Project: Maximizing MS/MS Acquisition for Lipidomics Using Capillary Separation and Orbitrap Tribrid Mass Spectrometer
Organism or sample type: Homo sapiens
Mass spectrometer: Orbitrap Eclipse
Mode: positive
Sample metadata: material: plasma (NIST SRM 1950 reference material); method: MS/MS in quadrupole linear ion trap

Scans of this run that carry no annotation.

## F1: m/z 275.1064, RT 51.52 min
57.0560 139; 69.0810 123; 71.0800 107; 80.9400 80; 82.9910 105; 89.0221 106; 92.9310 57; 95.0981 241; 104.9191 999; 107.0900 138; 109.0900 92; 121.0700 176; 123.0630 134; 135.0531 76; 145.1250 51; 147.0830 132; 149.1081 140; 150.9740 60; 158.8360 51; 161.2060 47; 162.9610 66; 173.1970 61; 175.1290 68; 176.9691 86; 178.8571 52; 187.0531 88; 197.0700 552; 199.1881 100; 201.2431 65; 203.0390 83; 205.0111 60; 213.1101 58; 215.1240 156; 217.1600 108; 219.0290 63; 257.1851 558.

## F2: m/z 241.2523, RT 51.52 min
54.9770 480; 56.9361 724; 60.0090 132; 67.0591 166; 71.0860 426; 81.0521 232; 83.0100 564; 84.1211 114; 85.1110 350; 91.0810 121; 92.9900 211; 95.1160 151; 97.0691 508; 100.1150 129; 102.1260 999; 104.9650 489; 109.1000 135; 111.1120 370; 114.0751 253; 118.9130 188; 121.1200 180; 123.0921 172; 127.1000 112; 137.1600 111; 139.1041 107; 141.0360 270; 143.0421 123; 152.9750 155; 157.0510 345; 158.9820 121; 169.0350 107; 171.0590 137; 185.0240 189; 198.9630 251; 213.2260 154; 223.1801 561.

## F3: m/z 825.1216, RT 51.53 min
88.0990 552; 123.0390 88; 246.1980 96; 328.7251 174; 339.0861 106; 425.7290 123; 428.8670 112; 469.6590 101; 484.1440 144; 484.6950 66; 499.0340 102; 503.1050 111; 510.8631 162; 512.1290 121; 517.5621 101; 526.9490 114; 529.0430 81; 551.4720 999; 552.7590 92; 553.5990 188; 554.0840 431; 564.4080 64; 586.4590 96; 588.2151 134; 602.3461 209; 603.7440 187; 609.8381 85; 619.9070 155; 631.8360 105; 641.4000 67; 653.9030 105; 654.5460 102; 718.6430 97; 730.3561 190; 790.1910 71; 808.3580 116.

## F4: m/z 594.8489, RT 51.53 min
90.8911 223; 183.1050 278; 212.9800 586; 232.9440 228; 236.2490 237; 253.2070 341; 308.0911 234; 311.1350 209; 328.1280 277; 329.1450 283; 356.8530 949; 357.7890 518; 386.4060 361; 400.1630 300; 401.0830 999; 401.8330 253; 409.2101 216; 415.3440 271; 428.4760 388; 428.9041 701; 442.8700 217; 443.7271 884; 444.2650 390; 456.6900 224; 458.0000 251; 470.4670 644; 470.9400 423; 482.9480 325; 484.6540 758; 485.7870 226; 486.4430 263; 498.9910 587; 499.8151 314; 512.8600 570; 562.8281 216; 566.9210 325.

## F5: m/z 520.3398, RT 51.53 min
73.9740 27; 84.9970 26; 88.0100 143; 102.0800 999; 104.0541 124; 121.0080 24; 148.8190 35; 184.1300 441; 252.0400 30; 264.2260 85; 284.7100 22; 298.9951 77; 299.9530 39; 381.2161 22; 383.2470 22; 416.0370 37; 485.4491 21; 502.2951 59; 502.7390 40.

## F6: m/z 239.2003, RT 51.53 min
54.9340 64; 56.9711 181; 58.9680 125; 59.9860 38; 67.0860 63; 68.9260 127; 70.9041 76; 72.9980 453; 81.0180 142; 89.0840 410; 91.0210 548; 95.0930 108; 97.0251 124; 102.1360 817; 104.9801 372; 107.0890 58; 109.0841 123; 119.1410 142; 123.0391 126; 125.0270 50; 133.0031 180; 137.1260 49; 146.0760 81; 149.0700 65; 151.0320 39; 153.0230 50; 156.9410 65; 162.9050 75; 169.0160 48; 182.8410 35; 191.9751 37; 193.1321 72; 197.1950 51; 203.0371 45; 211.1351 74; 221.0860 999.

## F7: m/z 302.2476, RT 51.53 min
69.0181 24; 71.0840 33; 80.9951 48; 94.9780 22; 99.0581 999; 102.0020 27; 113.0221 20; 141.1691 129; 162.9640 28; 202.0450 31; 212.9960 122; 242.1211 23.

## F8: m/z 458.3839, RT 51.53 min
56.9900 41; 71.0830 181; 88.1200 999; 102.0490 161; 102.8690 40; 109.1490 75; 121.1290 51; 127.0350 583; 132.9880 40; 152.9750 75; 174.9440 52; 180.9630 154; 194.0770 44; 196.9521 46; 202.1440 131; 202.9941 344; 216.9501 45; 226.2411 38; 233.2121 65; 243.2690 155; 250.1791 46; 258.1041 67; 269.0060 60; 270.1450 62; 307.2831 52; 308.2591 170; 311.1280 80; 315.1220 57; 335.1051 87; 340.2210 41; 351.0840 52; 357.7411 111; 358.3510 55; 369.9210 50; 387.1880 52; 416.2660 71.

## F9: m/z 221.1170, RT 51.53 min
73.0240 940; 73.9611 496; 75.0510 41; 81.0121 28; 87.0780 87; 88.0750 93; 91.0480 999; 92.1210 519; 92.9381 37; 94.0791 40; 94.8621 26; 105.0521 25; 119.0030 37; 120.9000 23; 122.1500 21; 134.0011 46; 137.1000 30; 148.0191 25; 162.0931 57; 166.0680 42; 168.9900 20; 179.9951 68; 204.2630 49; 207.0330 56; 208.0461 37.

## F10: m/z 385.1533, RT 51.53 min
73.0080 211; 73.9860 122; 91.0140 246; 92.0100 74; 98.9770 75; 115.0291 59; 121.0650 55; 148.9180 260; 150.0701 50; 151.0241 172; 167.0510 235; 169.1381 81; 220.8380 161; 221.1730 115; 222.0750 155; 223.0780 383; 225.0540 877; 226.0560 262; 227.0551 999; 228.1250 64; 228.9881 253; 238.8060 208; 239.2961 137; 240.1000 139; 241.1000 514; 245.0571 45; 246.2460 45; 281.0690 69; 297.1200 254; 297.9731 108; 299.1891 232; 299.9310 142; 300.9850 367; 328.1211 50; 331.1611 57; 359.0690 107.

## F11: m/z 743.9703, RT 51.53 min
184.1981 458; 298.9671 79; 354.9471 168; 360.3360 84; 385.3990 80; 385.8441 259; 401.4640 120; 412.9410 137; 414.1711 122; 427.8420 252; 428.9840 229; 429.7501 192; 432.2231 81; 454.7480 342; 455.6630 357; 460.2021 83; 469.7360 208; 470.7970 214; 483.9980 116; 486.8021 107; 496.7620 224; 497.8200 999; 498.4020 105; 500.1771 79; 511.7220 196; 512.7180 369; 513.0270 342; 526.8740 189; 539.0120 189; 540.0120 963; 556.1700 160; 579.7970 96; 620.6620 82; 621.9240 917; 685.1710 145; 727.5330 84.

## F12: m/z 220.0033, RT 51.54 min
54.8931 45; 57.0310 76; 76.9460 207; 78.0601 193; 92.0491 53; 93.0410 81; 93.9860 37; 95.0380 999; 95.9970 665; 100.9920 88; 105.0220 213; 106.1271 157; 107.0780 46; 111.1330 64; 114.0760 51; 114.9020 122; 120.9310 67; 121.9351 43; 124.9760 51; 132.0190 80; 133.0160 130; 135.8930 116; 140.9660 169; 141.9321 213; 146.0551 60; 147.0501 46; 148.1740 74; 158.9530 209; 159.9210 195; 163.9971 127; 176.0000 47; 177.9290 562; 189.9680 105; 201.9530 101; 204.1900 92; 205.1130 213.

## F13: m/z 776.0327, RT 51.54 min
88.0181 206; 102.1090 999; 358.8481 168; 386.4420 200; 386.7790 410; 402.0260 146; 402.8800 228; 424.7511 200; 427.7240 129; 428.6910 155; 429.0981 429; 444.7580 245; 469.1110 194; 469.8460 259; 470.7980 515; 485.7730 201; 497.7461 165; 511.8580 186; 512.8391 800; 513.8221 140; 515.7020 190; 516.4250 278; 516.8140 215; 517.8331 143; 543.8901 137; 544.9510 217; 549.0640 131; 552.1860 132; 555.1140 128; 566.2560 199; 580.7770 437; 581.1720 285; 593.7430 297; 594.8780 136; 607.8820 663; 717.9400 575.

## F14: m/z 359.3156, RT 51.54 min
54.9710 88; 55.9110 33; 56.9650 129; 68.9911 34; 70.9771 57; 72.9530 54; 81.0660 65; 83.0690 55; 85.0680 83; 91.0741 31; 95.0961 54; 97.0180 84; 99.0350 999; 100.0201 413; 123.1040 25; 137.1471 28; 147.0241 24; 177.0351 32; 207.0400 25; 225.2120 21; 226.1660 56; 269.1160 36; 270.0700 164; 285.2790 35; 341.2160 45.

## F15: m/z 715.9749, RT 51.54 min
356.7420 445; 382.9480 126; 385.0051 191; 399.8150 218; 400.8441 96; 414.2281 77; 426.7371 767; 441.0471 96; 441.5310 126; 441.8600 166; 442.6890 119; 467.8340 118; 468.9280 939; 478.0370 81; 483.1660 70; 483.9171 290; 493.7520 100; 495.8930 108; 496.7431 87; 505.7850 70; 510.9351 999; 514.8560 391; 515.8691 134; 521.8740 250; 525.8210 87; 536.8420 108; 537.9440 110; 542.8981 449; 549.8550 83; 550.7991 69; 563.9131 153; 564.6890 141; 578.9100 839; 591.9210 250; 606.0100 392; 715.9691 225.

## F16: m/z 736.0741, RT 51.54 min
74.0470 999; 103.0461 333; 355.9000 234; 371.6570 184; 383.8421 270; 386.4341 212; 396.0570 176; 398.8000 177; 399.1180 320; 425.7630 905; 440.7140 320; 441.2910 178; 467.5030 340; 467.8270 245; 468.2730 252; 468.8791 340; 481.9870 230; 495.4820 249; 509.8000 818; 510.1120 257; 524.7961 653; 525.1340 336; 538.8670 305; 544.8010 174; 551.0820 192; 551.9180 640; 552.3831 819; 556.5970 168; 582.5510 270; 583.8021 343; 584.1700 275; 616.2740 257; 620.9400 523; 651.6180 231; 657.8360 335; 676.1070 193.

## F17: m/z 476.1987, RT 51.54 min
73.0371 195; 88.0730 725; 88.9531 189; 101.9911 270; 141.9960 999; 149.0580 146; 150.0490 178; 151.0180 175; 166.8450 405; 169.0930 165; 220.9720 229; 222.1731 274; 222.9181 306; 224.2440 288; 224.8920 261; 226.0461 203; 227.1020 755; 228.0911 417; 239.0290 253; 239.9830 450; 240.7800 298; 241.2060 251; 242.0591 479; 295.1060 202; 296.9510 206; 297.8510 184; 298.2350 168; 300.0870 533; 301.0580 315; 302.1290 360; 355.9371 266; 371.1330 235; 371.9730 287; 372.2740 146; 375.1760 155; 394.6770 174.

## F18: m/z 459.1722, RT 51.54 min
73.0430 339; 73.9810 137; 88.1200 115; 90.9590 259; 102.1090 479; 121.0670 74; 148.9041 595; 150.0550 295; 159.0091 314; 166.9051 458; 168.0870 290; 170.2180 62; 196.0500 99; 220.9140 485; 221.2490 77; 222.0660 513; 225.0190 999; 226.0700 906; 227.0940 291; 239.1510 814; 239.9530 721; 282.0820 116; 295.0320 275; 296.0681 498; 299.0500 969; 299.8680 467; 300.2100 532; 309.0710 62; 312.8910 60; 314.2120 61; 317.1230 118; 370.2161 295; 383.3270 342; 387.0881 93; 399.7610 60; 425.3290 103.

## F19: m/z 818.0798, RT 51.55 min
82.9320 97; 121.0980 114; 168.9850 123; 184.0290 534; 185.0090 237; 196.9721 119; 204.8861 138; 285.0800 93; 383.7720 171; 399.7220 245; 400.4410 212; 426.7200 144; 442.7341 205; 467.8520 138; 468.9081 285; 478.7661 249; 479.7440 101; 483.8560 165; 484.7340 197; 485.0470 94; 510.8590 464; 521.7920 142; 523.9220 171; 524.8820 146; 525.6240 145; 526.1470 163; 526.9230 104; 552.9260 999; 553.4810 137; 584.9840 473; 621.6801 177; 652.8630 97; 662.0280 114; 712.2010 157; 758.0990 126; 759.4820 95.

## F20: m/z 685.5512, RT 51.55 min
72.9421 81; 89.8891 39; 91.0001 53; 95.0670 73; 109.0951 33; 123.1620 26; 163.1570 39; 173.0480 39; 183.9610 35; 221.0820 41; 222.1781 27; 225.1661 106; 240.2740 27; 285.0950 61; 299.1451 100; 346.4160 28; 354.6700 51; 355.0580 67; 356.0101 85; 358.8760 37; 359.8030 61; 360.1630 113; 374.0580 26; 429.2290 70; 430.1461 138; 438.8550 32; 488.9310 35; 508.1591 29; 549.0780 29; 570.5671 999; 570.9960 99; 572.6470 29; 612.9080 29; 629.3150 27; 667.8790 34; 676.9280 34.

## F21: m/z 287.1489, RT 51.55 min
54.9131 253; 57.0341 261; 62.9780 224; 71.0050 97; 72.0271 100; 80.9560 359; 82.9920 96; 85.0540 101; 95.0990 199; 97.0980 232; 98.9591 999; 104.9811 166; 107.0060 121; 109.0910 249; 111.0701 633; 113.1220 118; 116.9961 121; 123.1221 103; 125.0270 138; 128.9941 105; 130.9910 94; 133.1100 279; 135.0080 141; 142.9861 95; 149.0880 162; 161.1161 204; 163.0140 149; 170.8151 132; 177.0480 162; 189.1001 193; 199.1110 104; 203.0240 96; 213.1731 149; 227.0310 196; 269.2310 391; 270.7760 215.

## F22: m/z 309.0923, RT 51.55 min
56.9680 128; 58.9831 999; 69.0761 37; 83.0620 24; 85.0401 22; 117.0731 101; 121.1140 22; 123.1111 331; 146.9081 27; 164.9031 20; 175.1641 28; 249.0870 20; 267.0050 25; 291.0800 32.

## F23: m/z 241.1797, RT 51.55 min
54.9880 587; 56.9781 999; 69.0291 504; 71.0080 199; 72.8840 190; 81.0650 233; 83.1181 412; 91.0601 220; 94.9580 253; 97.0640 399; 100.0160 183; 101.0700 203; 105.0330 434; 109.0760 345; 110.9550 287; 113.0811 107; 113.9730 90; 119.0471 107; 120.9700 236; 127.1171 94; 135.0271 124; 139.0211 166; 140.9991 158; 145.0450 95; 151.0650 137; 152.9931 149; 156.9120 108; 159.1510 126; 162.9631 128; 167.0730 177; 170.9610 110; 181.0451 143; 183.0130 101; 185.1271 245; 213.0071 239; 222.9911 649.

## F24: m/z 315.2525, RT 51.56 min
55.9011 56; 56.9931 461; 69.0220 201; 73.0091 75; 81.0281 375; 82.0090 110; 82.9590 54; 88.0510 135; 91.0831 701; 91.9800 455; 93.0460 250; 94.9960 154; 97.0950 215; 99.0980 101; 100.9570 70; 102.1411 82; 111.1240 240; 121.0721 604; 133.0731 56; 139.0851 999; 147.0520 59; 149.0280 617; 149.9500 145; 150.9740 220; 157.0221 58; 159.0101 174; 166.9890 119; 173.0590 76; 185.1270 333; 187.0851 49; 203.1071 957; 225.0760 218; 226.0180 639; 227.0770 220; 273.2160 52; 297.1211 68.

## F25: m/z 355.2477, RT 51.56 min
56.9590 171; 71.0260 23; 72.9691 595; 74.8980 23; 81.0130 27; 87.9991 30; 90.9961 675; 95.1001 42; 121.0320 25; 123.0250 41; 149.0780 49; 151.0811 42; 165.0660 28; 175.0931 39; 197.1040 22; 211.0071 24; 221.1500 38; 231.2261 37; 249.1230 120; 267.1110 107; 268.9141 138; 277.2250 39; 284.9471 999; 295.1071 29; 337.2770 23.

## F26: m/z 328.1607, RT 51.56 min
57.0120 50; 72.9980 114; 87.9660 30; 91.0410 98; 98.9881 154; 100.0700 21; 102.0221 59; 109.0550 22; 152.9250 23; 221.0320 788; 224.9751 270; 226.9090 46; 233.9140 54; 237.9610 23; 238.9780 999; 239.8251 30; 241.8651 21; 243.8060 36; 250.9080 22; 286.1340 27; 310.1420 32.

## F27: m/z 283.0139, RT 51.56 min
88.0670 385; 142.0190 999.

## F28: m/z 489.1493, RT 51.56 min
58.8991 71; 69.0110 107; 74.0290 219; 95.0300 103; 105.0460 999; 123.0191 845; 123.9260 79; 158.8650 103; 166.8170 71; 183.1950 59; 185.1581 77; 215.9800 69; 228.7750 112; 244.0720 141; 259.1340 61; 265.2640 68; 318.1011 111; 321.1551 68; 355.7070 74; 358.1430 113; 364.1581 80; 377.2910 71; 385.1541 72; 393.2110 169; 397.2931 115; 401.0850 253; 402.8480 78; 411.0381 582; 418.8650 408; 419.2100 108; 430.2421 94; 433.3150 64; 442.7560 134; 444.5260 64; 471.4010 134; 471.8120 65.

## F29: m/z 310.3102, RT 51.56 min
54.9301 103; 57.0161 181; 58.9530 569; 60.0121 148; 67.0430 38; 69.0730 182; 70.9970 138; 80.9661 143; 83.1020 157; 88.1130 75; 95.0541 63; 100.9530 999; 106.9461 69; 109.0231 44; 111.1320 154; 113.8691 34; 121.0220 58; 123.0581 142; 131.1360 35; 140.9820 35; 142.0220 52; 149.0160 44; 161.9591 33; 163.9420 36; 170.2050 31; 175.0590 32; 180.2220 42; 182.9380 31; 204.9671 40; 209.2010 31; 211.1710 71; 219.2181 32; 265.1250 224; 275.1790 74; 291.9130 39; 293.3441 83.

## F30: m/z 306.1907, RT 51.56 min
54.9080 36; 56.9631 56; 66.9690 25; 69.0850 21; 72.9881 148; 80.9830 77; 88.1140 467; 89.0281 36; 90.0280 41; 99.0390 999; 109.0471 21; 113.0291 72; 113.9270 21; 124.0660 22; 131.0640 24; 152.8311 28; 157.1100 21; 163.0991 53; 164.9630 50; 165.8461 20; 175.0760 25; 187.0881 42; 201.1130 26; 227.1170 34; 245.7440 21; 246.0550 24; 264.1320 62; 271.1220 64; 278.0930 25; 288.1560 41; 289.1681 26.

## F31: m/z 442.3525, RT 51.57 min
58.9130 76; 70.0010 31; 71.0650 27; 82.8930 28; 84.9211 59; 88.0930 999; 89.0171 39; 96.0990 22; 99.1371 232; 100.0330 117; 102.0861 244; 107.0730 21; 109.1210 20; 175.0071 24; 199.0090 32; 200.0901 21; 227.8990 22; 228.2430 23; 352.0030 20; 353.1730 144; 356.3420 48; 356.7280 65; 372.8030 28; 373.2620 35; 382.3141 20; 386.9091 29; 407.1501 48; 425.4760 22; 429.2570 25.

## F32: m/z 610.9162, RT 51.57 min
73.0080 86; 90.9641 61; 167.0150 100; 221.0181 126; 222.1171 62; 239.0460 312; 240.0200 183; 257.1611 69; 284.8891 180; 299.0240 133; 299.7590 149; 300.1611 109; 313.0301 60; 313.7690 56; 355.0190 814; 355.4400 138; 356.0960 999; 372.2580 84; 378.8280 66; 385.2220 81; 409.1440 56; 415.8511 113; 419.8880 72; 421.0580 68; 426.9850 116; 441.7620 92; 467.0210 60; 467.8020 66; 468.6560 58; 469.0150 79; 483.8510 137; 510.8430 243; 514.9050 131; 542.7441 58; 547.0461 65; 593.1091 66.

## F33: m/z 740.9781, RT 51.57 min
82.8810 209; 88.0660 121; 103.9920 210; 107.0550 138; 184.1460 999; 184.9400 138; 201.9541 132; 299.3271 200; 371.0820 116; 385.1430 175; 396.8951 280; 397.8900 115; 409.8590 230; 422.9860 163; 425.1170 109; 429.9980 193; 431.7511 137; 439.5300 114; 452.0580 164; 453.1960 130; 466.7421 188; 493.4731 180; 493.8800 545; 503.0560 228; 507.8230 116; 508.7850 665; 535.7090 296; 536.0250 243; 557.0620 196; 573.6910 110; 575.8330 122; 600.1740 315; 617.8640 191; 638.3011 115; 656.9741 106; 699.0391 126.

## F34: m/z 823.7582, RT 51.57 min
71.9960 161; 86.1220 201; 88.0391 188; 95.0510 240; 102.0490 179; 109.1350 152; 123.1410 126; 125.1680 75; 184.0630 999; 184.8491 155; 298.1830 133; 345.1910 87; 396.8881 87; 523.5230 276; 524.6121 246; 533.5400 82; 540.3520 109; 549.5570 336; 550.5480 250; 551.1410 154; 551.9920 75; 552.4540 204; 552.9980 400; 577.4871 238; 595.8330 93; 596.7260 80; 600.7040 82; 622.8610 143; 635.5030 74; 640.6851 236; 713.4330 88; 746.6580 81; 764.5301 139; 770.8060 79; 778.1870 96; 823.7690 274.

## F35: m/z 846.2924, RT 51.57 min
72.9990 82; 147.1571 52; 149.0400 55; 154.9681 106; 163.1790 61; 166.9590 117; 177.0370 87; 185.1820 52; 221.0710 248; 225.0360 151; 227.0201 151; 238.9610 999; 272.2740 61; 286.0990 166; 289.7310 65; 299.1870 58; 331.1591 53; 369.1120 64; 387.0800 52; 419.1581 70; 438.9040 55; 447.2580 61; 499.3040 72; 508.6870 63; 531.0941 74; 533.6610 77; 547.2961 74; 549.4710 52; 573.8010 269; 575.6140 59; 601.3030 51; 629.0421 114; 632.2050 55; 663.4130 102; 694.7541 55; 766.3340 87.

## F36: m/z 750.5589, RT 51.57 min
91.0170 25; 93.0251 28; 102.1290 70; 119.0671 21; 171.2020 33; 184.0450 999; 269.0970 28; 361.1740 144; 392.2090 71; 465.1900 23; 569.5471 20; 716.6270 23.

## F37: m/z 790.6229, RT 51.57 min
88.0350 52; 89.8931 41; 124.9790 36; 172.9170 22; 183.8390 48; 184.1530 999; 185.0520 275; 186.0830 56; 542.8630 30; 549.6440 23; 597.4600 27; 611.1150 21; 649.5860 50; 727.7830 24; 731.5180 32; 772.9260 31; 773.9410 26.

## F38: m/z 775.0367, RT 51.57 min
184.1320 142; 239.1381 110; 240.0200 89; 315.3490 999; 355.9101 68; 383.8300 185; 397.8121 66; 398.7530 103; 425.9880 149; 429.8250 42; 440.9610 94; 467.3711 52; 467.7580 165; 468.0930 98; 478.8141 41; 482.7560 213; 483.9271 83; 508.9090 78; 509.8700 392; 510.4450 73; 513.8101 99; 514.1430 54; 514.8541 68; 522.7471 41; 524.9930 66; 526.0070 136; 526.6910 61; 536.7710 53; 541.9460 170; 551.9190 80; 562.8020 50; 563.8700 66; 578.0220 284; 591.0410 137; 605.0551 205; 714.9481 288.

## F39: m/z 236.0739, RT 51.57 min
55.9200 64; 56.9510 931; 57.9360 269; 58.9550 189; 73.9971 67; 77.0490 163; 95.0141 496; 102.1001 465; 104.1260 75; 104.8951 57; 107.1470 68; 109.0281 60; 112.0480 42; 113.0430 69; 119.1600 117; 121.9991 72; 122.9060 62; 123.9391 76; 133.0500 67; 134.1640 97; 136.0881 100; 138.1170 61; 140.9760 562; 143.1091 68; 151.9581 136; 156.8540 48; 162.1590 39; 179.1100 178; 180.1200 787; 194.1891 83; 200.1041 43; 208.0290 75; 217.7550 47; 218.1161 135; 219.0040 999; 220.9811 40.

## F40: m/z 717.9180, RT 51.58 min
183.9420 224; 356.9540 167; 358.6761 223; 384.7720 441; 386.8490 655; 400.7550 262; 425.4060 130; 427.7111 141; 428.7520 999; 442.9011 276; 443.7430 279; 454.7751 141; 470.8850 483; 485.1160 130; 485.5490 305; 485.8701 378; 495.8771 267; 497.9831 192; 498.6990 148; 510.8560 161; 511.9590 155; 512.9000 441; 513.2040 229; 521.7290 131; 523.9260 831; 527.7391 190; 537.7780 187; 543.9670 189; 544.7241 181; 551.7401 165; 552.8401 261; 565.8620 239; 566.2550 145; 566.8420 170; 581.0300 312; 607.8931 432.
